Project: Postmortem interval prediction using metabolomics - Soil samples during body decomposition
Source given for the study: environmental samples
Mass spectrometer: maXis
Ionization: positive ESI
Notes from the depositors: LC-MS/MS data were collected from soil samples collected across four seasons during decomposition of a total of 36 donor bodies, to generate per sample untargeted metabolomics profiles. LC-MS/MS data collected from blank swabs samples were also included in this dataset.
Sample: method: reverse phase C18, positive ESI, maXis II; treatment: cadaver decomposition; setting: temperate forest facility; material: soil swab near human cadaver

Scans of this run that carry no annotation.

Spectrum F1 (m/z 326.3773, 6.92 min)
95.0836 (6)
96.0956 (3)
107.0805 (3)
109.1014 (5)
137.0837 (3)
151.1505 (2)
152.1571 (2)
159.1181 (3)
161.1334 (2)
165.1222 (4)
169.1647 (3)
175.1415 (3)
181.1142 (3)
185.1509 (2)
186.2271 (2)
209.1345 (3)
219.2116 (2)
251.2036 (3)
262.2330 (3)
269.1349 (2)
270.1432 (4)
271.2382 (3)
289.2465 (2)
289.2731 (2)
291.2475 (2)
307.2653 (33)
308.2622 (6)
326.3759 (100)

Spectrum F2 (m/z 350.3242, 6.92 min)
89.0579 (14)
149.8494 (4)
151.0958 (80)
152.1010 (10)
153.0840 (10)
153.1017 (8)
206.1339 (12)
217.1479 (8)
220.1003 (6)
248.1207 (13)
271.2445 (6)
285.2605 (10)
287.1478 (7)
297.2408 (11)
303.2029 (8)
309.2609 (6)
332.2130 (14)
333.1895 (9)
333.2294 (2)
333.3041 (100)
334.3032 (14)
348.2681 (11)
348.2982 (10)

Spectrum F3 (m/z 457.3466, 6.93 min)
111.1053 (3)
119.0786 (2)
121.0981 (2)
127.0802 (2)
133.0789 (2)
149.0814 (3)
167.0851 (3)
182.0927 (2)
207.0679 (2)
229.1285 (3)
247.2319 (2)
253.0578 (2)
259.1550 (2)
259.2067 (3)
261.2512 (2)
267.1668 (2)
273.2204 (2)
281.2516 (2)
283.1758 (2)
295.0519 (2)
308.2574 (2)
346.1788 (2)
353.2534 (2)
440.2443 (2)
441.3560 (3)
455.3511 (5)
455.7627 (2)
457.3455 (100)

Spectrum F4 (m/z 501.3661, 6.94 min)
95.0736 (1)
118.0696 (1)
178.0885 (2)
182.1637 (1)
191.1657 (2)
215.0477 (2)
219.0261 (2)
223.1413 (2)
225.1430 (2)
233.1756 (2)
235.1214 (2)
241.2474 (2)
255.1962 (2)
262.1270 (2)
265.1652 (2)
265.2520 (2)
268.2095 (2)
367.2125 (2)
371.2241 (1)
396.1995 (3)
442.2216 (2)
485.3736 (1)
498.1219 (2)
498.2726 (15)
499.1800 (1)
499.2753 (11)
499.3602 (3)
501.3733 (100)

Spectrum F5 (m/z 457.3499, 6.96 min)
93.0706 (2)
95.0924 (2)
105.0718 (2)
109.0297 (2)
109.0688 (2)
135.0471 (2)
137.0616 (2)
139.1443 (2)
163.0648 (2)
163.1199 (2)
165.1636 (2)
173.1551 (2)
179.0632 (2)
181.0429 (2)
211.2090 (4)
225.1590 (2)
229.2196 (3)
299.1661 (2)
329.1210 (2)
389.1843 (3)
401.1573 (2)
414.3427 (2)
419.3740 (2)
439.3193 (2)
455.2761 (3)
455.3172 (2)
455.3455 (3)
457.3481 (100)

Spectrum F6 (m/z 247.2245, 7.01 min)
105.0624 (14)
124.0545 (27)
124.0835 (100)
125.0972 (20)
186.1001 (14)
206.1399 (12)

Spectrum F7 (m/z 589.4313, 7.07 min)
151.0388 (2)
163.0771 (2)
179.0343 (2)
181.1295 (2)
209.0979 (3)
213.1097 (2)
256.2618 (3)
259.2000 (3)
265.0289 (3)
267.1312 (2)
314.2368 (2)
323.0962 (2)
334.1267 (2)
334.1948 (2)
337.1255 (2)
365.1274 (2)
381.0611 (3)
397.2098 (2)
400.2412 (2)
409.3510 (3)
412.3849 (2)
455.3439 (2)
470.3204 (2)
571.4459 (2)
573.4080 (3)
587.3531 (3)
587.3941 (4)
589.4338 (100)

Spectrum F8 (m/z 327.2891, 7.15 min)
97.0490 (5)
97.0986 (5)
99.0837 (3)
109.1069 (5)
139.0786 (4)
139.1500 (4)
149.1345 (2)
153.1290 (5)
175.0844 (3)
175.1481 (3)
186.2220 (4)
203.1777 (3)
205.1582 (3)
207.1626 (4)
225.1046 (4)
269.1491 (3)
285.2569 (6)
291.2644 (6)
309.2071 (5)
311.2329 (5)
325.1103 (10)
325.1968 (100)
325.2752 (26)
327.2907 (18)

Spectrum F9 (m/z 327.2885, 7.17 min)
111.0981 (4)
133.0965 (5)
148.0592 (5)
149.1350 (7)
154.1167 (3)
158.1212 (4)
165.1249 (4)
203.1084 (5)
207.1777 (3)
208.1709 (4)
209.0459 (4)
209.1930 (5)
245.2808 (3)
257.2685 (6)
261.1122 (3)
272.1823 (4)
273.2567 (3)
279.2749 (3)
281.2797 (4)
290.8226 (5)
290.9673 (5)
292.2748 (3)
311.2274 (3)
325.0840 (6)
325.1973 (100)
325.2591 (19)
325.2706 (21)
327.2888 (23)

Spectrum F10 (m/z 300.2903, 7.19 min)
95.0878 (63)
97.0994 (53)
101.0310 (53)
111.0704 (47)
111.0962 (47)
123.1088 (37)
139.1149 (51)
149.1364 (41)
171.1580 (60)
177.1583 (42)
229.9698 (16)
257.7417 (14)
259.2505 (11)
263.2328 (35)
265.7355 (46)
280.2313 (54)
281.2915 (33)
282.2310 (54)
282.2696 (100)
284.2909 (41)

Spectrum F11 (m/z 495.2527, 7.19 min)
158.0373 (3)
163.1123 (3)
178.1681 (3)
200.2013 (3)
239.1187 (3)
255.2224 (3)
283.1504 (2)
285.2155 (4)
287.1906 (3)
296.2645 (4)
309.0604 (3)
313.1820 (3)
327.0657 (7)
348.2132 (3)
349.2778 (3)
365.0664 (4)
383.0338 (3)
383.1313 (20)
384.1439 (3)
398.2731 (3)
439.1930 (27)
440.2065 (7)
449.3399 (3)
450.3636 (3)
479.3331 (4)
492.3476 (6)
493.3257 (16)
495.2568 (100)

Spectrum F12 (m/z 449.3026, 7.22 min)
95.0759 (9)
100.1139 (7)
109.1020 (14)
127.1544 (8)
133.0851 (8)
161.1367 (6)
176.1132 (7)
179.1715 (8)
195.1025 (6)
230.1213 (9)
231.0991 (9)
235.1202 (7)
251.1661 (8)
285.1462 (7)
319.2033 (7)
321.2442 (6)
323.2432 (7)
333.1978 (9)
391.1149 (6)
405.3098 (9)
411.3279 (7)
431.3526 (8)
447.1808 (8)
447.2136 (6)
447.2701 (8)
447.3064 (11)
447.3604 (11)
449.3020 (100)

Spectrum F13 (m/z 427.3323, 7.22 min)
93.0697 (39)
108.0306 (40)
125.1278 (46)
127.0790 (44)
159.1196 (70)
161.0569 (33)
165.1662 (34)
169.0895 (59)
175.1013 (34)
185.1224 (35)
187.1433 (33)
199.1190 (44)
201.1156 (61)
211.1422 (33)
244.1768 (40)
269.1645 (36)
271.1794 (34)
285.2175 (35)
287.1713 (45)
307.2593 (35)
309.2795 (42)
341.2166 (45)
373.3504 (48)
381.3188 (71)
391.3415 (56)
409.3265 (41)
411.2961 (73)
425.3157 (100)

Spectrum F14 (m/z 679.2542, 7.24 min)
177.1029 (2)
227.0984 (2)
243.1015 (2)
245.1285 (2)
337.1051 (51)
338.1041 (9)
365.1368 (100)
366.0552 (2)
366.1404 (20)
367.1390 (5)
514.4184 (5)
515.3906 (3)
533.1177 (2)
677.3983 (4)
677.4762 (20)

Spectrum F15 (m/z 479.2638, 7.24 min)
159.1196 (18)
164.0136 (21)
183.1210 (22)
221.1140 (19)
249.1678 (16)
265.2344 (25)
268.1567 (15)
273.2025 (21)
275.1894 (36)
282.0873 (15)
319.2306 (20)
325.2095 (17)
338.2299 (24)
339.2333 (17)
349.1172 (20)
355.2206 (17)
364.1352 (16)
367.1287 (17)
369.3387 (15)
423.1937 (49)
423.3012 (18)
424.2218 (20)
441.3268 (29)
459.3648 (19)
462.3444 (24)
464.3461 (16)
477.3323 (100)
479.2651 (96)

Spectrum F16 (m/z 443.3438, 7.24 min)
95.0803 (57)
161.0994 (49)
165.1608 (52)
169.0831 (55)
175.1553 (69)
179.0202 (54)
225.1067 (54)
231.1758 (52)
233.0852 (94)
241.0704 (54)
241.1747 (61)
264.2319 (54)
275.2644 (61)
299.1730 (56)
315.0907 (68)
317.2438 (53)
381.3284 (74)
383.3657 (50)
389.1800 (67)
409.3526 (54)
423.3255 (63)
425.2977 (70)
425.3427 (100)
427.3090 (58)
427.3469 (99)
428.3557 (56)
441.2495 (51)
441.3237 (94)

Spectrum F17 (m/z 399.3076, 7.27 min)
105.0258 (9)
149.0650 (8)
160.1113 (10)
163.0670 (19)
191.0958 (11)
219.1265 (9)
227.1394 (5)
237.2258 (7)
269.0983 (5)
269.2251 (8)
274.1776 (9)
315.1312 (8)
338.1081 (11)
339.2874 (7)
355.2320 (5)
379.2813 (10)
379.3286 (7)
380.3093 (11)
382.3676 (11)
384.7735 (3)
397.2683 (26)
397.3516 (20)
399.3058 (100)

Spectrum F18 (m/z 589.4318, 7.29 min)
157.0524 (9)
172.1342 (8)
231.1448 (8)
245.0864 (8)
253.1834 (9)
257.0441 (8)
261.1140 (7)
265.1302 (11)
381.2191 (8)
393.3466 (8)
395.1978 (7)
401.3126 (8)
405.1304 (8)
411.2885 (7)
411.3651 (29)
415.2448 (8)
430.3666 (9)
431.2804 (11)
476.1999 (7)
521.2787 (8)
525.3682 (7)
571.3537 (11)
572.3943 (12)
586.4265 (7)
587.1630 (8)
587.3052 (24)
587.4102 (8)
589.4348 (100)

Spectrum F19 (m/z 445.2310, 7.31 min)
139.0309 (7)
143.0840 (9)
153.1341 (7)
167.1064 (7)
179.0694 (15)
207.0901 (7)
215.1503 (13)
227.1238 (8)
253.2057 (7)
267.2529 (8)
285.1894 (9)
287.2014 (7)
315.0854 (16)
316.0975 (8)
342.2523 (8)
371.1499 (8)
386.3571 (7)
389.1592 (18)
400.3601 (8)
401.3012 (10)
411.3524 (7)
425.3309 (14)
427.3292 (11)
427.3650 (15)
429.3187 (10)
443.3345 (68)
443.3935 (9)
445.2268 (100)

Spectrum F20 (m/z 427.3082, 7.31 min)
107.0849 (79)
121.1018 (75)
175.1168 (43)
175.1329 (47)
180.9874 (50)
183.0004 (64)
187.1071 (64)
197.1478 (54)
237.1781 (53)
255.1885 (49)
265.2587 (59)
271.1922 (45)
287.1977 (58)
289.1792 (52)
297.1905 (45)
301.2203 (42)
309.1949 (65)
314.2139 (84)
315.1077 (39)
353.2101 (59)
365.3152 (47)
379.7182 (43)
381.3147 (100)
382.3110 (45)
389.3150 (53)
409.3552 (69)
411.3170 (56)
425.3215 (85)

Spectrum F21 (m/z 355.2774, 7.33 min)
109.1059 (4)
118.0937 (9)
135.1132 (8)
142.1143 (11)
145.1035 (6)
159.1054 (8)
177.1656 (8)
201.1223 (8)
203.1095 (7)
207.2085 (7)
225.0588 (13)
234.1961 (5)
235.2514 (9)
265.2455 (10)
278.2397 (7)
300.2902 (7)
312.2438 (4)
313.2983 (9)
319.3085 (6)
331.2585 (5)
331.2991 (17)
335.2809 (10)
338.2956 (7)
339.6932 (4)
352.1184 (3)
353.1853 (4)
353.2622 (9)
355.2810 (100)

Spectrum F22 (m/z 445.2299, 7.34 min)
97.0599 (8)
109.0919 (8)
121.0976 (8)
132.0999 (12)
161.1303 (9)
169.0334 (7)
180.0695 (7)
199.1499 (8)
205.1544 (10)
219.1741 (8)
232.1774 (7)
239.1613 (7)
259.0288 (9)
269.1788 (9)
276.1840 (9)
300.2631 (8)
317.0903 (8)
338.2481 (7)
409.3156 (10)
425.3353 (10)
426.3444 (8)
427.2381 (8)
427.3313 (19)
427.3640 (11)
429.2717 (8)
429.3151 (8)
443.3385 (91)
445.2327 (100)

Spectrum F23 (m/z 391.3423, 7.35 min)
85.1038 (19)
89.0613 (33)
103.0366 (17)
107.0735 (15)
113.1345 (23)
133.0899 (30)
147.1082 (21)
149.0309 (22)
175.1458 (23)
177.0987 (15)
177.1201 (27)
177.1642 (18)
178.1256 (16)
181.1053 (22)
195.0921 (21)
195.1268 (100)
279.1193 (15)
281.1498 (13)
285.2877 (15)
286.2618 (17)
326.2920 (20)
347.2874 (14)
349.3204 (14)
353.1858 (16)
361.3018 (13)
369.1589 (15)
375.2861 (20)
389.2751 (33)

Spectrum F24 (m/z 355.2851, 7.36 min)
116.0740 (11)
118.0696 (13)
137.1358 (12)
161.1870 (11)
211.1956 (7)
217.1955 (6)
225.0813 (13)
230.1342 (20)
239.1965 (5)
244.0864 (7)
253.2244 (8)
265.2126 (6)
279.1570 (7)
293.2895 (7)
298.9250 (7)
299.2399 (6)
301.1017 (5)
310.3195 (9)
321.2601 (7)
321.3270 (6)
331.2234 (8)
331.2654 (7)
331.3092 (30)
332.2443 (7)
332.3084 (22)
338.2688 (7)
339.2783 (5)
355.2822 (100)

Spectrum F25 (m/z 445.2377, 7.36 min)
94.0742 (6)
109.0899 (9)
141.0309 (6)
157.1053 (6)
179.0546 (6)
191.1156 (6)
201.1124 (12)
213.0224 (7)
213.1580 (6)
231.2085 (9)
233.0797 (7)
239.1597 (6)
243.1283 (6)
259.0395 (14)
315.0953 (21)
316.0878 (6)
329.2863 (6)
333.1086 (8)
344.2708 (6)
347.2214 (7)
389.1774 (19)
412.3687 (7)
425.2484 (6)
426.3585 (8)
428.3579 (7)
429.3425 (10)
443.3396 (93)
445.2341 (100)

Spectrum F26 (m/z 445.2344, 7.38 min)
85.0593 (8)
100.0751 (6)
132.9872 (7)
167.0737 (6)
179.0694 (6)
201.1103 (7)
202.9815 (7)
233.0657 (13)
245.1226 (8)
259.1738 (8)
273.2331 (6)
315.0840 (12)
333.0991 (7)
341.2609 (5)
344.1605 (6)
345.1529 (5)
354.2579 (6)
356.1241 (8)
385.3410 (10)
389.1624 (8)
389.1790 (9)
390.1794 (6)
409.3287 (10)
425.3415 (6)
426.3506 (6)
427.3438 (8)
443.3346 (100)
445.2316 (92)

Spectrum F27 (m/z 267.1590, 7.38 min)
98.9757 (47)
167.1109 (62)
207.1384 (100)
233.2205 (20)
250.2155 (29)
251.1776 (51)
263.0823 (23)

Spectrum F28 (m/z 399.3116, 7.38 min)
99.0837 (6)
105.0694 (7)
109.0889 (6)
119.0847 (8)
125.1048 (7)
139.1501 (7)
157.1373 (6)
159.1114 (7)
160.1166 (6)
178.1536 (7)
183.1203 (6)
191.1669 (6)
196.0670 (6)
200.0831 (6)
238.1652 (8)
242.1959 (5)
255.1937 (6)
289.2113 (7)
306.2973 (8)
337.1010 (7)
361.3386 (6)
363.3068 (7)
379.3192 (11)
380.3154 (13)
382.3491 (6)
383.3410 (6)
397.2910 (20)
399.3123 (100)

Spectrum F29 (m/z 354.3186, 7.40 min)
97.0855 (27)
98.9806 (45)
107.0564 (23)
117.0696 (20)
121.1003 (23)
125.1257 (29)
127.1133 (27)
145.1122 (31)
155.0887 (21)
163.0963 (31)
167.1365 (16)
177.1625 (20)
209.7729 (6)
225.7384 (6)
229.2049 (14)
242.1461 (23)
299.1463 (20)
319.3019 (23)
331.3060 (100)
332.3167 (19)
335.2778 (16)
336.3274 (14)
336.6620 (4)
337.2469 (12)
338.3044 (18)
352.2465 (14)

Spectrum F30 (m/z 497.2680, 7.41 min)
95.0857 (22)
119.0774 (9)
165.1266 (14)
173.1188 (9)
178.1157 (10)
183.1771 (20)
190.1189 (10)
213.1453 (9)
237.1870 (10)
245.0483 (11)
249.2202 (11)
277.1573 (11)
277.2194 (35)
278.2120 (10)
279.2272 (9)
285.2704 (10)
318.2541 (9)
324.3031 (9)
355.1696 (9)
437.3118 (10)
440.3029 (9)
441.2029 (22)
494.3215 (9)
495.2099 (9)
495.2560 (15)
495.3239 (18)
495.3669 (18)
497.2739 (100)

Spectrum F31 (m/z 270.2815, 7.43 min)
89.0744 (5)
111.0763 (6)
139.1065 (4)
141.0341 (4)
157.1493 (4)
158.1030 (6)
171.1449 (7)
227.2058 (2)
229.1984 (4)
233.2396 (6)
235.2148 (3)
251.2110 (4)
251.2342 (13)
252.0025 (2)
252.2453 (5)
270.2817 (100)

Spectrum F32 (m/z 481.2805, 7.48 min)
93.8746 (4)
95.0806 (4)
101.0876 (3)
133.0879 (5)
161.1270 (4)
183.1360 (3)
188.0757 (6)
193.0869 (4)
202.1142 (4)
203.1078 (6)
279.1817 (3)
288.2689 (3)
289.2361 (3)
293.1974 (4)
297.0690 (4)
344.2453 (4)
370.1440 (4)
379.0504 (4)
423.1994 (14)
424.1758 (5)
425.3432 (3)
443.3413 (5)
445.3372 (4)
462.3871 (4)
479.1058 (4)
479.2597 (100)
479.3215 (15)
481.2780 (42)

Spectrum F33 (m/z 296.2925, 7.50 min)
93.0740 (8)
97.0610 (8)
123.1215 (8)
125.0930 (11)
142.1061 (5)
147.1180 (7)
151.1552 (7)
152.0805 (7)
163.1450 (5)
169.0940 (11)
183.1262 (7)
193.1556 (8)
233.2346 (9)
251.2459 (8)
253.1961 (6)
265.2476 (5)
272.8436 (5)
273.0170 (2)
276.9568 (8)
277.2182 (28)
278.0846 (6)
278.2282 (4)
279.2357 (20)
283.3470 (3)
296.2926 (100)

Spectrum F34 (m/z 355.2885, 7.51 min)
123.1231 (8)
125.1033 (9)
177.1366 (9)
213.1175 (6)
226.0892 (12)
238.1586 (7)
301.2780 (6)
314.3074 (8)
317.2128 (12)
319.2694 (8)
329.2590 (8)
331.3143 (12)
332.2643 (6)
335.2740 (8)
338.3286 (17)
353.1860 (10)
353.2290 (7)
353.2670 (5)
353.2941 (5)
353.4366 (4)
355.2835 (100)

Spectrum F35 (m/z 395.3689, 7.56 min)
91.0588 (51)
97.0664 (60)
105.0574 (36)
105.0764 (43)
119.0943 (47)
133.0807 (34)
137.1349 (35)
145.0931 (77)
157.0999 (39)
159.1209 (38)
171.1701 (34)
175.0761 (41)
175.1456 (36)
181.0745 (59)
183.1248 (56)
189.1043 (39)
197.1154 (33)
207.0338 (41)
207.2104 (41)
215.1431 (62)
247.1691 (43)
255.2135 (100)
265.2366 (37)
287.2752 (54)
289.2957 (38)
316.3050 (41)
326.2104 (33)
377.2684 (51)

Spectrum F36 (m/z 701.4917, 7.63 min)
89.0573 (36)
115.0787 (42)
151.0750 (49)
163.0634 (38)
187.0706 (39)
188.0405 (48)
196.1298 (36)
247.0623 (42)
263.9943 (37)
303.1544 (35)
305.0294 (37)
337.0521 (42)
337.1135 (44)
359.1859 (36)
380.2698 (36)
389.2692 (35)
399.2772 (36)
419.2381 (38)
423.1983 (54)
480.2049 (42)
515.3743 (43)
596.2560 (36)
609.3154 (48)
698.4111 (40)
698.5400 (78)
699.3716 (59)
699.4528 (57)
699.5010 (100)

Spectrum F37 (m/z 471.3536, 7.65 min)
107.0661 (52)
111.0798 (33)
115.0778 (45)
121.1099 (42)
137.1013 (35)
157.0857 (43)
175.1271 (47)
175.1474 (39)
181.1260 (35)
233.1507 (57)
243.1294 (33)
247.1835 (58)
249.1365 (35)
255.1306 (34)
261.0857 (50)
263.1299 (38)
273.1790 (34)
274.1681 (37)
279.2356 (38)
291.2763 (40)
368.3556 (43)
369.3607 (58)
411.3181 (45)
425.3308 (34)
453.3468 (100)
455.3344 (39)
468.4037 (44)
469.3626 (61)

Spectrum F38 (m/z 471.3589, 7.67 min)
138.1401 (35)
140.0650 (33)
169.1117 (53)
195.1144 (47)
213.0371 (35)
215.0853 (72)
233.1299 (53)
265.2461 (44)
273.0904 (42)
287.1960 (33)
298.1875 (34)
299.2037 (63)
309.2838 (32)
329.2615 (58)
333.1361 (35)
396.3212 (34)
409.3457 (32)
411.3045 (32)
413.3024 (52)
424.2727 (33)
437.3506 (33)
451.3212 (32)
451.3599 (36)
452.3622 (35)
453.3469 (100)
454.3562 (37)
468.4416 (39)
469.3208 (39)

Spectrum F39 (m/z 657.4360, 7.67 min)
121.9571 (32)
168.1366 (42)
185.1103 (52)
189.1650 (36)
199.1023 (42)
200.1096 (28)
209.0374 (32)
215.1812 (32)
225.1438 (34)
227.1303 (48)
261.1071 (100)
291.1774 (40)
300.0761 (30)
303.1844 (32)
315.1281 (34)
315.3028 (34)
337.1061 (30)
365.1069 (43)
369.0638 (30)
371.2292 (29)
379.2383 (29)
415.2547 (29)
445.2425 (47)
451.2210 (30)
524.3103 (29)
631.4761 (30)
640.5015 (44)
655.4102 (34)

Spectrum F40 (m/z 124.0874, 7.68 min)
77.7110 (22)
124.0892 (100)

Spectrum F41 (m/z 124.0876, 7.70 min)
123.0938 (29)
124.0871 (100)

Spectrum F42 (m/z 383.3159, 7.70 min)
107.0810 (35)
108.0738 (47)
109.1051 (40)
137.1347 (45)
165.1337 (42)
176.9759 (35)
191.0006 (26)
192.0038 (32)
215.1815 (46)
231.0768 (33)
235.1231 (27)
245.1459 (43)
266.2378 (36)
282.1607 (36)
285.2607 (27)
327.0924 (35)
333.2893 (28)
339.2755 (42)
341.1985 (36)
341.2914 (31)
358.1949 (35)
364.2617 (38)
365.2532 (31)
365.3135 (39)
381.1361 (74)
381.2419 (39)
381.3232 (100)
381.3620 (38)

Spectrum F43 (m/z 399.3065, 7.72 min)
97.0655 (19)
115.0753 (14)
121.0999 (11)
125.0642 (22)
132.1042 (13)
143.0703 (14)
144.0741 (14)
147.0875 (11)
161.0848 (10)
163.1584 (15)
173.1251 (10)
178.1028 (10)
184.0756 (11)
191.1761 (10)
207.1510 (13)
209.1996 (12)
215.0093 (12)
239.2251 (23)
241.1933 (13)
242.8019 (10)
245.1752 (10)
260.3182 (11)
269.1831 (10)
382.3148 (10)
397.1760 (10)
397.3227 (27)
397.3597 (19)
399.3040 (100)

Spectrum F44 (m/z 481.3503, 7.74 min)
97.1013 (5)
99.0395 (4)
119.0830 (4)
172.0687 (3)
173.1232 (4)
180.9971 (5)
189.0898 (3)
189.1157 (7)
193.1269 (4)
207.1056 (4)
209.1099 (4)
216.1160 (6)
225.1183 (3)
237.0501 (4)
271.2015 (6)
276.1503 (4)
296.1639 (3)
345.2821 (5)
355.3366 (4)
367.1789 (4)
442.3088 (4)
463.2817 (4)
464.3922 (4)
465.3397 (5)
479.2781 (4)
479.3267 (7)
479.3757 (8)
481.3452 (100)

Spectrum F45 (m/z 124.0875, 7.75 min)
106.0759 (16)
124.0881 (100)

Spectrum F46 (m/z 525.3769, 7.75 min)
109.1053 (4)
121.0978 (5)
133.1076 (6)
177.1188 (5)
177.1649 (6)
186.1406 (5)
203.1720 (4)
207.1093 (6)
211.1385 (5)
220.0723 (4)
245.1874 (6)
269.0516 (4)
276.2051 (5)
296.2319 (5)
315.0426 (5)
337.0995 (6)
371.2251 (5)
379.2484 (6)
381.1828 (6)
421.2958 (5)
481.3651 (5)
482.3736 (6)
491.3653 (6)
522.3708 (6)
523.2574 (7)
523.3553 (100)
523.4375 (4)
525.3708 (92)

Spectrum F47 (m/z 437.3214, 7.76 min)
97.1043 (38)
119.0921 (42)
147.1161 (42)
157.0715 (43)
175.1185 (46)
177.1173 (36)
183.1074 (50)
185.1246 (69)
194.0148 (34)
197.1202 (38)
201.1850 (39)
203.1387 (34)
209.1971 (34)
215.1859 (34)
233.1379 (48)
233.2251 (82)
234.7651 (50)
255.2118 (38)
276.2702 (54)
277.1960 (43)
287.1893 (41)
311.2712 (100)
324.2903 (62)
333.2516 (39)
399.3489 (34)
419.3178 (41)
419.3539 (35)
435.2804 (67)

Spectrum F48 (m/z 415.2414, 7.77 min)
91.0515 (75)
97.0651 (64)
119.0781 (51)
125.0966 (64)
126.1421 (52)
141.0533 (54)
145.0296 (53)
146.1008 (61)
159.0745 (54)
159.1252 (46)
173.0881 (52)
193.1501 (57)
201.1386 (48)
205.1996 (72)
209.0701 (49)
227.1848 (68)
230.0943 (47)
245.1445 (49)
255.1740 (73)
309.2468 (94)
309.2849 (42)
363.3247 (68)
378.3211 (51)
395.2320 (66)
395.3557 (63)
413.2639 (71)
413.2902 (64)
413.3483 (100)

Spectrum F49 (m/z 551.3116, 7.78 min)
164.1086 (3)
174.1451 (4)
175.1486 (3)
177.1491 (4)
191.0852 (3)
199.2094 (4)
203.0725 (5)
223.1766 (6)
240.0544 (4)
255.1805 (3)
267.1474 (4)
271.1812 (3)
289.1398 (4)
293.1746 (5)
297.2756 (4)
322.1400 (3)
393.3446 (4)
419.1935 (3)
419.2433 (5)
449.2217 (5)
451.2904 (4)
477.2414 (5)
542.5540 (3)
548.3710 (3)
549.2991 (9)
549.3818 (8)
549.4172 (7)
551.3173 (100)

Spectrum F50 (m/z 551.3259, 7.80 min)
101.0622 (22)
128.0712 (21)
172.1324 (22)
187.1097 (30)
212.0873 (27)
241.1548 (22)
265.2423 (24)
269.1371 (24)
297.2582 (22)
321.1631 (34)
323.1810 (26)
339.0831 (28)
362.3372 (21)
367.0981 (25)
395.2021 (24)
420.2223 (23)
449.2100 (23)
449.2677 (23)
452.2750 (31)
464.2458 (26)
477.2259 (22)
495.2578 (40)
531.3271 (26)
531.4065 (27)
532.3539 (24)
549.3095 (52)
549.3668 (100)
549.4173 (24)

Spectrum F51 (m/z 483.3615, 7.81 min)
97.1024 (21)
125.0975 (15)
155.0754 (18)
158.0378 (17)
167.1281 (15)
171.0961 (13)
173.1163 (19)
175.1319 (15)
178.0985 (15)
181.0802 (11)
189.1002 (17)
201.1039 (18)
209.1235 (14)
210.1288 (12)
239.2417 (21)
282.2842 (15)
336.2896 (11)
355.3008 (18)
408.3175 (20)
441.3268 (13)
445.3712 (11)
446.3310 (11)
465.3970 (25)
466.3602 (14)
479.2459 (14)
481.2699 (13)
481.3443 (100)
483.3666 (68)
